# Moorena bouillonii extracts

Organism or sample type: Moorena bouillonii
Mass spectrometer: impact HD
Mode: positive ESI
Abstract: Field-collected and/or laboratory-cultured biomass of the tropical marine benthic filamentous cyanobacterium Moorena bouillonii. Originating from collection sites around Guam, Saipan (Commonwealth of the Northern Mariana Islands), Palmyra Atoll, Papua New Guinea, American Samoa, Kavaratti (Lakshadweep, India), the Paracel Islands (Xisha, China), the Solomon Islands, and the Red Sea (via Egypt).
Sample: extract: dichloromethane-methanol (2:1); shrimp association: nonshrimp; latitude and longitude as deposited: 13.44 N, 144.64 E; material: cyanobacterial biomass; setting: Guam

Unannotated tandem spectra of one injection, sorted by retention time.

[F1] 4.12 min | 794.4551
(100.0830 81)
(121.0393 21)
(128.0816 304)
(129.0850 29)
(156.0798 999)
(157.0831 84)
(182.0984 120)
(201.1072 29)
(213.1427 280)
(214.1463 39)
(243.1559 92)
(246.0992 25)
(264.1100 31)
(290.1458 295)
(291.1490 61)
(405.2160 30)
(467.2339 95)
(468.2356 34)
(532.3199 36)
(552.2881 110)
(553.2906 29)
(554.2911 24)
(582.3004 76)
(583.3013 28)
(667.3539 54)
(668.3559 20)
(679.3916 31)
(681.4067 26)
(709.4017 128)
(710.4043 52)
(750.4643 28)
(792.4411 23)
(794.4551 453)

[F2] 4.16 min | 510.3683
(95.0555 49)
(105.0417 169)
(109.0734 54)
(117.0428 53)
(119.0587 139)
(135.0561 380)
(147.0573 87)
(153.1049 295)
(161.0744 173)
(170.1329 64)
(180.0822 57)
(191.1609 75)
(287.2253 103)
(304.2534 999)
(305.2569 183)
(323.2036 69)
(330.2697 353)
(331.2734 69)
(340.2320 278)
(341.2348 58)
(342.2292 75)
(366.2487 218)
(367.2516 48)
(368.2451 61)
(386.3352 118)
(388.3154 130)
(422.3134 162)
(424.2937 258)
(425.2968 73)
(426.2908 85)
(456.3788 211)
(457.3839 61)
(492.3576 639)
(493.3597 204)
(494.3555 216)
(510.3681 154)

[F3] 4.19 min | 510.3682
(95.0557 69)
(105.0417 167)
(109.0739 54)
(117.0440 60)
(119.0591 167)
(135.0562 340)
(147.0576 69)
(153.1048 281)
(161.0743 180)
(191.1597 58)
(198.0939 58)
(287.2249 102)
(297.1863 83)
(304.2528 999)
(305.2559 211)
(323.2035 73)
(325.1851 66)
(330.2701 352)
(331.2725 90)
(340.2312 274)
(342.2298 74)
(366.2488 188)
(367.2523 54)
(368.2445 57)
(386.3354 124)
(388.3140 128)
(422.3135 139)
(424.2940 285)
(425.2965 73)
(426.2910 71)
(429.3527 54)
(456.3796 211)
(492.3569 626)
(493.3601 176)
(494.3543 233)
(510.3689 158)

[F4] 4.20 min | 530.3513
(105.0416 171)
(114.0644 104)
(116.0437 513)
(135.0563 161)
(137.0356 130)
(142.0628 221)
(144.0423 124)
(153.1048 244)
(161.0745 117)
(170.1334 193)
(193.1038 745)
(194.1066 95)
(205.1779 86)
(287.2252 143)
(294.1694 97)
(304.2532 345)
(320.2115 114)
(323.2038 256)
(340.2312 142)
(366.2478 88)
(388.3153 104)
(422.3126 95)
(424.2929 294)
(425.2968 91)
(426.2908 94)
(456.3798 295)
(457.3820 96)
(492.3571 999)
(493.3608 291)
(494.3558 390)
(495.3584 103)
(506.3449 344)
(507.3494 117)
(510.3683 442)
(511.3714 138)
(512.3668 152)

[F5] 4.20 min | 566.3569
(210.1297 21)
(346.1903 24)
(442.2895 36)
(444.3041 384)
(445.3078 105)
(528.3646 80)
(529.3691 21)
(530.3801 999)
(531.3834 310)
(532.3879 62)
(564.4242 25)
(566.3571 66)

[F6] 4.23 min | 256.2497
(67.0211 11)
(69.0352 10)
(74.0264 16)
(83.0537 38)
(88.0449 90)
(93.0400 16)
(95.0555 23)
(97.0733 11)
(100.0472 9)
(100.0824 16)
(102.0627 80)
(103.0660 7)
(105.0401 8)
(107.0568 14)
(109.0736 140)
(110.0783 7)
(111.0540 11)
(114.0652 6)
(116.0801 24)
(119.0580 17)
(129.0459 8)
(130.0979 22)
(135.0920 13)
(137.0705 7)
(144.1147 13)
(149.1108 6)
(155.0837 44)
(156.0856 7)
(158.1320 18)
(172.1493 17)
(173.0977 21)
(186.1659 7)
(200.1807 11)
(214.2058 6)
(254.1985 9)
(256.2497 999)

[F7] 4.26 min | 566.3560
(107.0574 27)
(153.1046 30)
(170.1335 39)
(210.1293 34)
(291.1688 95)
(304.1398 60)
(305.1476 29)
(442.2884 94)
(443.2904 26)
(444.3041 343)
(445.3072 88)
(446.3184 88)
(447.3213 22)
(490.3412 29)
(491.3456 25)
(492.3419 37)
(528.3638 279)
(529.3682 87)
(530.3795 999)
(531.3824 310)
(532.3934 234)
(533.3984 51)
(563.2274 26)
(564.2330 23)
(564.3457 36)
(566.3574 61)

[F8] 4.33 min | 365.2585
(81.0376 33)
(83.0538 43)
(86.0650 26)
(91.0239 39)
(93.0401 26)
(95.0553 58)
(96.0590 18)
(97.0716 30)
(100.0851 20)
(105.0416 39)
(107.0571 21)
(109.0735 40)
(111.0885 17)
(114.0634 17)
(115.0270 21)
(117.0430 250)
(118.0471 22)
(119.0594 64)
(121.0752 31)
(129.0435 19)
(131.0250 60)
(133.0407 29)
(133.0782 37)
(135.0930 21)
(147.0926 17)
(161.1109 17)
(163.1259 17)
(216.0765 19)
(217.0836 17)
(229.0842 24)
(231.1013 34)
(334.3115 23)
(362.3348 41)
(363.1664 56)
(363.3383 40)
(365.2584 999)

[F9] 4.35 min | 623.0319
(289.9314 42)
(331.9451 78)
(351.9504 66)
(393.9639 155)
(413.9709 96)
(415.9671 88)
(455.9836 137)
(457.9781 45)
(475.9901 172)
(477.9855 279)
(540.0040 789)
(541.0058 82)
(558.0156 239)
(623.0323 999)

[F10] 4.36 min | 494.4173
(81.0381 51)
(84.0493 46)
(93.0399 46)
(95.0557 173)
(97.0719 36)
(107.0574 116)
(109.0735 108)
(111.0528 166)
(117.0431 60)
(121.0744 77)
(123.0908 69)
(125.0704 35)
(135.0561 263)
(135.0924 64)
(137.1083 35)
(139.0507 49)
(149.1102 63)
(153.1051 156)
(167.9728 67)
(170.1332 208)
(175.0913 94)
(197.1721 125)
(224.0029 49)
(261.2440 258)
(262.2481 58)
(279.2562 999)
(280.2603 210)
(289.2408 282)
(290.2436 56)
(306.2684 170)
(307.2696 39)
(332.2861 66)
(388.3497 36)
(406.3611 51)
(458.3946 440)
(459.3982 164)

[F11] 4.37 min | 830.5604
(156.0797 63)
(196.1149 84)
(196.1516 50)
(224.1485 999)
(225.1517 152)
(337.2396 694)
(338.2426 151)
(430.3244 27)
(450.3280 274)
(451.3308 75)
(516.4001 272)
(517.4030 189)
(518.4070 40)
(563.4155 180)
(564.4171 60)
(676.5015 115)
(677.5048 53)
(828.4420 46)

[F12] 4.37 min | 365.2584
(81.0374 36)
(83.0542 66)
(91.0247 43)
(93.0399 35)
(95.0556 77)
(100.0470 30)
(100.0828 58)
(103.0272 37)
(105.0410 49)
(107.0582 35)
(109.0733 65)
(115.0263 36)
(117.0431 380)
(118.0467 35)
(119.0591 152)
(121.0740 27)
(131.0233 219)
(132.0270 29)
(133.0388 48)
(133.0757 46)
(135.0925 25)
(164.0877 30)
(196.1503 22)
(216.0766 45)
(217.0834 29)
(229.0874 61)
(231.1015 59)
(233.1175 35)
(333.1238 27)
(334.3148 42)
(362.3337 33)
(363.1668 97)
(363.2474 24)
(363.2899 34)
(363.3382 57)
(365.2586 999)

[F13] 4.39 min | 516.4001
(430.3237 612)
(431.3276 171)
(432.3303 26)
(516.3995 999)

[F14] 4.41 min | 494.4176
(81.0377 69)
(83.0544 41)
(84.0495 62)
(85.0702 36)
(93.0400 61)
(95.0559 205)
(97.0715 43)
(107.0577 119)
(109.0732 141)
(111.0530 214)
(117.0429 45)
(121.0751 81)
(123.0909 73)
(125.0705 38)
(135.0562 265)
(135.0925 70)
(139.0515 57)
(149.1101 60)
(153.1050 154)
(167.9725 37)
(170.1330 190)
(175.0916 41)
(197.1717 121)
(261.2443 244)
(262.2483 49)
(279.2563 999)
(280.2594 215)
(289.2412 267)
(290.2443 56)
(306.2685 160)
(307.2678 35)
(332.2861 68)
(372.3189 34)
(406.3618 55)
(458.3943 380)
(459.3982 117)

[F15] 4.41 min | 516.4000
(117.0434 16)
(430.3244 613)
(431.3272 172)
(432.3334 27)
(482.3584 14)
(516.3998 999)

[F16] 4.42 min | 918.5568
(87.0496 22)
(134.0720 356)
(135.0750 37)
(213.1799 28)
(262.1666 141)
(263.1709 24)
(290.1214 64)
(290.1635 999)
(291.1671 181)
(292.1688 21)
(343.1939 22)
(417.2692 445)
(418.2729 125)
(501.3410 258)
(502.3435 80)
(516.3997 45)
(530.3581 30)
(629.3845 62)
(630.3871 25)
(790.5145 66)
(791.5175 32)

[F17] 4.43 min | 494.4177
(81.0382 58)
(83.0540 39)
(84.0494 69)
(85.0701 35)
(93.0397 56)
(95.0558 197)
(97.0719 57)
(107.0576 122)
(109.0731 122)
(111.0530 205)
(111.0889 33)
(117.0432 46)
(121.0749 78)
(123.0906 72)
(125.0704 31)
(135.0560 242)
(135.0924 66)
(137.1086 29)
(139.0515 49)
(149.1097 64)
(153.1046 161)
(170.1337 205)
(197.1719 140)
(261.2445 248)
(262.2477 56)
(279.2563 999)
(280.2602 211)
(289.2409 276)
(290.2450 62)
(306.2687 150)
(307.2694 31)
(332.2864 71)
(388.3510 39)
(406.3621 53)
(458.3948 399)
(459.3993 134)

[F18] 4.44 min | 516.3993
(95.0558 17)
(259.2293 26)
(277.2401 21)
(430.3243 597)
(431.3276 178)
(432.3315 22)
(482.3560 13)
(516.4001 999)

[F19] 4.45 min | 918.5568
(134.0718 355)
(135.0756 37)
(213.1800 26)
(262.1671 131)
(263.1697 26)
(290.1212 52)
(290.1635 999)
(291.1669 190)
(292.1694 24)
(343.1927 24)
(417.2694 433)
(418.2727 116)
(501.3410 242)
(502.3445 78)
(516.4000 73)
(517.4034 22)
(530.3563 29)
(629.3848 64)
(630.3853 25)
(790.5144 80)
(791.5147 35)

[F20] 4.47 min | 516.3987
(95.0562 16)
(105.0412 17)
(107.0571 17)
(109.0726 12)
(116.0798 18)
(117.0429 21)
(119.0596 15)
(121.0754 12)
(123.0913 12)
(135.0920 17)
(147.0932 13)
(177.1431 12)
(193.1028 12)
(259.2291 31)
(277.2395 32)
(313.2175 16)
(428.3080 14)
(430.3241 564)
(431.3284 159)
(432.3294 24)
(438.3678 14)
(482.3562 18)
(514.3863 14)
(516.3996 999)

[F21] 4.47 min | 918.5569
(134.0718 397)
(135.0751 36)
(213.1797 31)
(262.1668 154)
(263.1703 27)
(290.1222 62)
(290.1638 999)
(291.1671 186)
(292.1693 22)
(343.1923 26)
(417.2696 450)
(418.2732 126)
(419.2744 21)
(501.3409 275)
(502.3449 75)
(514.3835 22)
(516.4007 41)
(530.3563 27)
(629.3864 65)
(630.3890 28)
(790.5147 73)
(791.5195 42)

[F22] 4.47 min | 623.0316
(289.9318 49)
(331.9448 90)
(351.9531 63)
(353.9484 41)
(393.9648 167)
(395.9595 36)
(413.9717 102)
(415.9666 116)
(455.9832 162)
(457.9782 45)
(475.9904 156)
(477.9859 314)
(478.9859 35)
(504.3653 53)
(540.0042 824)
(541.0064 100)
(558.0146 265)
(590.4384 204)
(591.4431 45)
(623.0320 999)

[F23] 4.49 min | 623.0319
(289.9318 39)
(331.9453 101)
(351.9524 68)
(393.9636 174)
(413.9722 113)
(415.9672 116)
(455.9836 151)
(457.9800 50)
(475.9902 176)
(477.9862 321)
(504.3638 60)
(540.0045 820)
(541.0063 88)
(558.0157 263)
(590.4385 180)
(591.4444 43)
(623.0325 999)

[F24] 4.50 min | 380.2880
(81.0390 43)
(83.0543 299)
(95.0558 96)
(97.0719 56)
(100.0830 220)
(109.0731 126)
(117.0436 94)
(121.0749 62)
(131.0606 198)
(133.0769 156)
(135.0929 47)
(143.0630 63)
(147.0943 62)
(155.0632 149)
(157.0782 70)
(159.0951 215)
(166.1379 50)
(173.1120 999)
(174.1149 142)
(183.0970 57)
(185.1136 368)
(186.1165 44)
(197.1152 77)
(199.1303 104)
(211.1312 173)
(213.1479 42)
(225.1478 83)
(253.1812 351)
(254.1847 77)
(255.1969 284)
(257.2123 95)
(282.2686 40)
(362.3701 107)
(364.3499 480)
(365.3548 77)
(380.2880 348)

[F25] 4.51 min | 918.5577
(134.0718 390)
(135.0742 43)
(213.1785 30)
(262.1671 150)
(290.1215 67)
(290.1638 999)
(291.1672 187)
(292.1682 25)
(343.1953 23)
(417.2685 463)
(418.2721 103)
(419.2725 21)
(434.2988 40)
(501.3412 240)
(502.3428 93)
(514.3833 42)
(530.3555 29)
(550.3602 28)
(629.3824 68)
(630.3854 27)
(790.5146 69)
(791.5177 35)

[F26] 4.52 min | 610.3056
(84.0490 136)
(95.0558 143)
(105.0417 122)
(107.0573 128)
(109.0732 129)
(119.0594 193)
(121.0751 134)
(133.0766 113)
(135.0560 283)
(135.0925 137)
(147.0570 110)
(147.0938 115)
(153.1053 322)
(161.0744 202)
(170.1329 315)
(175.0919 118)
(191.1608 545)
(259.2283 312)
(287.2257 362)
(295.2076 100)
(297.2218 96)
(323.2041 423)
(325.2015 110)
(386.3360 112)
(422.3130 98)
(424.2940 245)
(456.3794 336)
(492.3572 999)
(493.3607 283)
(494.3546 362)
(495.3570 106)
(536.3066 94)
(538.3060 104)
(572.2839 155)
(572.4277 104)
(574.2817 169)

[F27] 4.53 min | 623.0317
(289.9311 47)
(291.9264 40)
(331.9448 91)
(333.9407 36)
(351.9514 60)
(353.9476 37)
(393.9642 181)
(395.9607 36)
(413.9705 104)
(415.9677 106)
(455.9826 149)
(457.9794 48)
(475.9905 156)
(477.9857 313)
(504.3635 46)
(540.0046 796)
(541.0070 91)
(558.0145 236)
(590.4386 134)
(623.0316 999)

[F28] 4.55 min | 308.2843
(69.0348 55)
(72.0109 576)
(79.0225 100)
(81.0376 94)
(83.0541 168)
(93.0389 134)
(95.0559 242)
(97.0345 62)
(97.0712 154)
(100.0462 157)
(107.0579 120)
(109.0733 196)
(111.0895 61)
(114.0642 354)
(119.0580 54)
(121.0747 151)
(123.0905 156)
(128.0823 353)
(133.0762 65)
(135.0927 113)
(139.0897 63)
(140.0842 52)
(142.0986 239)
(149.1109 73)
(154.0996 70)
(156.1161 277)
(168.1165 68)
(170.1321 138)
(182.1341 96)
(184.1486 113)
(191.1595 94)
(196.1515 55)
(209.1736 73)
(212.1857 55)
(226.2012 143)
(308.2840 999)

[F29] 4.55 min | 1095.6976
(114.0642 11)
(126.0300 14)
(128.0816 11)
(142.0632 28)
(144.0420 22)
(156.0797 48)
(181.0773 17)
(185.1106 9)
(210.1306 16)
(211.1281 10)
(213.1071 58)
(213.1431 13)
(214.1069 11)
(243.1565 11)
(294.1696 62)
(295.1720 15)
(326.1981 154)
(327.2021 35)
(328.2059 9)
(340.2145 9)
(439.2864 11)
(514.3879 25)
(515.3885 11)
(528.3661 13)
(532.3942 15)
(535.3251 9)
(549.2495 13)
(550.3627 23)
(551.3679 13)
(564.3431 16)
(814.4982 21)
(1063.6611 12)
(1081.6460 57)
(1082.6508 30)
(1093.6805 47)
(1095.6973 999)

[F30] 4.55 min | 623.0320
(289.9318 46)
(331.9444 86)
(351.9519 64)
(393.9640 153)
(413.9712 102)
(415.9664 106)
(455.9840 143)
(457.9801 48)
(475.9896 161)
(477.9852 299)
(540.0042 798)
(541.0074 94)
(558.0153 254)
(590.4362 37)
(623.0315 999)

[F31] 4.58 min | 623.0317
(289.9307 47)
(331.9451 80)
(351.9516 59)
(393.9645 162)
(413.9711 104)
(415.9669 114)
(455.9827 153)
(457.9788 49)
(475.9896 155)
(477.9855 305)
(540.0037 776)
(541.0061 93)
(558.0144 259)
(623.0313 999)

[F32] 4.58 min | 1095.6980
(100.0837 10)
(126.0281 9)
(128.0811 21)
(142.0628 37)
(144.0423 23)
(153.0791 10)
(156.0802 71)
(181.0775 15)
(182.0987 14)
(185.1086 18)
(210.1310 18)
(211.1286 16)
(213.1060 70)
(213.1440 24)
(214.1081 12)
(294.1692 61)
(295.1718 17)
(326.1972 168)
(327.2010 55)
(328.2070 9)
(340.2174 12)
(514.3832 12)
(528.3685 12)
(532.3937 16)
(535.3215 14)
(550.3571 13)
(564.3426 18)
(566.3443 12)
(814.4962 20)
(846.4753 9)
(1013.6224 10)
(1067.6345 10)
(1081.6482 71)
(1082.6504 34)
(1093.6798 51)
(1095.6970 999)

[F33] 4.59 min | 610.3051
(109.0739 106)
(117.0432 167)
(119.0586 108)
(135.0567 169)
(153.1048 191)
(161.0747 118)
(170.1329 176)
(191.1603 270)
(259.2283 180)
(287.2249 168)
(323.2031 129)
(325.2012 115)
(424.2910 140)
(456.3784 189)
(485.2335 130)
(486.3523 143)
(492.3572 459)
(493.3596 176)
(494.3567 178)
(503.2417 114)
(512.3698 158)
(515.2422 184)
(531.2368 592)
(532.2393 223)
(549.2469 172)
(550.2542 322)
(551.2545 115)
(559.2341 452)
(560.2355 254)
(572.4275 519)
(573.4311 166)
(577.2416 166)
(591.2600 999)
(592.2618 355)
(607.2540 148)
(608.2551 112)

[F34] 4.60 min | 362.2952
(91.0254 19)
(95.0559 22)
(97.0712 12)
(105.0414 26)
(109.0731 19)
(115.0273 44)
(117.0423 116)
(118.0467 21)
(119.0590 21)
(129.0430 16)
(131.0609 15)
(133.0743 14)
(145.0779 14)
(147.0936 23)
(169.0810 12)
(183.0955 13)
(203.0634 12)
(204.0670 39)
(215.0693 29)
(216.0749 24)
(217.0851 19)
(229.0844 32)
(231.0654 14)
(231.1011 35)
(232.0608 117)
(233.0661 16)
(237.1478 13)
(245.0809 23)
(247.0958 12)
(250.0739 18)
(251.0935 23)
(280.1571 18)
(290.2725 54)
(332.2826 52)
(360.3530 122)
(362.2951 999)

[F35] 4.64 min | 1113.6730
(128.0820 34)
(156.0800 118)
(182.0986 22)
(213.1428 41)
(243.1545 23)
(438.3268 38)
(514.3843 28)
(518.3817 26)
(532.3965 25)
(548.3492 22)
(550.3599 28)
(554.3559 37)
(566.3530 21)
(794.4715 25)
(846.4725 26)
(864.4789 103)
(865.4844 35)
(909.5330 41)
(1063.6329 41)
(1064.6412 25)
(1065.6379 20)
(1081.6489 128)
(1082.6473 83)
(1083.6570 51)
(1095.6620 999)
(1096.6663 615)
(1097.6692 185)
(1098.6740 48)
(1109.6904 29)
(1110.6914 37)
(1111.6907 32)
(1113.6730 859)

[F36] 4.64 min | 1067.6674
(114.0646 8)
(142.0630 30)
(156.0781 8)
(183.0926 14)
(211.1281 8)
(280.1527 18)
(292.1418 19)
(298.1651 12)
(326.1985 10)
(411.2533 31)
(412.2602 13)
(425.2732 9)
(503.3876 8)
(514.3857 15)
(518.3763 25)
(519.3805 9)
(530.3745 7)
(532.3962 24)
(533.4019 7)
(535.3203 26)
(536.3295 12)
(550.3608 14)
(552.3585 8)
(554.3590 31)
(555.3608 12)
(556.3552 12)
(564.3403 9)
(566.3481 8)
(1046.6898 8)
(1051.6340 15)
(1052.6459 9)
(1064.4490 10)
(1064.9401 12)
(1065.4430 9)
(1065.6504 15)
(1067.6674 999)

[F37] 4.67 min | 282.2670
(69.0355 22)
(72.0109 528)
(81.0379 41)
(83.0542 31)
(85.0334 24)
(88.0449 21)
(93.0400 30)
(95.0571 31)
(97.0708 39)
(100.0466 117)
(107.0569 39)
(109.0725 43)
(114.0641 205)
(119.0593 22)
(121.0760 24)
(128.0817 202)
(130.1000 27)
(133.0758 21)
(135.0937 29)
(142.0990 109)
(143.0647 24)
(143.1018 38)
(145.0794 26)
(156.1167 118)
(163.1258 26)
(170.1326 61)
(184.1519 50)
(185.0761 21)
(198.1662 60)
(199.1303 23)
(212.1826 31)
(226.2005 36)
(228.2178 78)
(240.2193 43)
(240.2543 65)
(282.2667 999)

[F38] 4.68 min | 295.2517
(69.0358 154)
(79.0228 91)
(81.0378 309)
(83.0542 238)
(88.0447 67)
(91.0238 157)
(93.0403 343)
(95.0557 513)
(97.0355 72)
(97.0719 223)
(105.0420 146)
(107.0581 135)
(109.0742 378)
(111.0529 88)
(119.0585 236)
(121.0753 173)
(123.0547 70)
(123.0904 125)
(133.0774 402)
(135.0926 348)
(137.0708 80)
(147.0929 285)
(149.1097 70)
(151.0894 55)
(151.1253 83)
(161.1112 140)
(175.1290 106)
(181.0814 54)
(195.0965 65)
(214.2003 999)
(215.2033 68)
(217.1783 155)
(223.1329 73)
(235.1912 66)
(293.1792 55)
(293.2361 78)

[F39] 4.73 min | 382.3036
(83.0541 14)
(100.0838 9)
(109.0740 13)
(114.0644 16)
(117.0432 30)
(131.0610 22)
(133.0770 51)
(143.0621 39)
(145.0775 10)
(157.0792 10)
(159.0950 185)
(160.0983 23)
(171.0966 11)
(173.1120 120)
(174.1149 14)
(185.1132 49)
(187.1294 12)
(199.1304 15)
(213.1481 12)
(223.1319 20)
(225.1486 8)
(241.1449 9)
(255.1972 19)
(265.1817 12)
(300.2213 384)
(301.2247 82)
(302.2275 8)
(364.3496 23)
(382.3034 999)

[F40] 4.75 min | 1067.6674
(142.0620 22)
(144.0418 11)
(156.0808 9)
(210.1336 11)
(213.1073 17)
(292.1404 20)
(294.1701 21)
(326.1969 64)
(439.2894 9)
(496.3731 9)
(502.3805 12)
(512.3680 13)
(514.3845 21)
(518.3807 31)
(519.3792 14)
(528.3036 18)
(530.3820 12)
(535.3246 47)
(536.2198 11)
(536.3248 20)
(542.4181 12)
(550.3579 11)
(552.3606 10)
(554.3565 31)
(555.3600 10)
(556.3579 10)
(566.3575 16)
(608.4001 9)
(845.5642 12)
(952.6039 8)
(1041.6880 17)
(1051.6434 8)
(1063.6729 102)
(1064.6759 157)
(1065.6741 72)
(1067.6672 999)
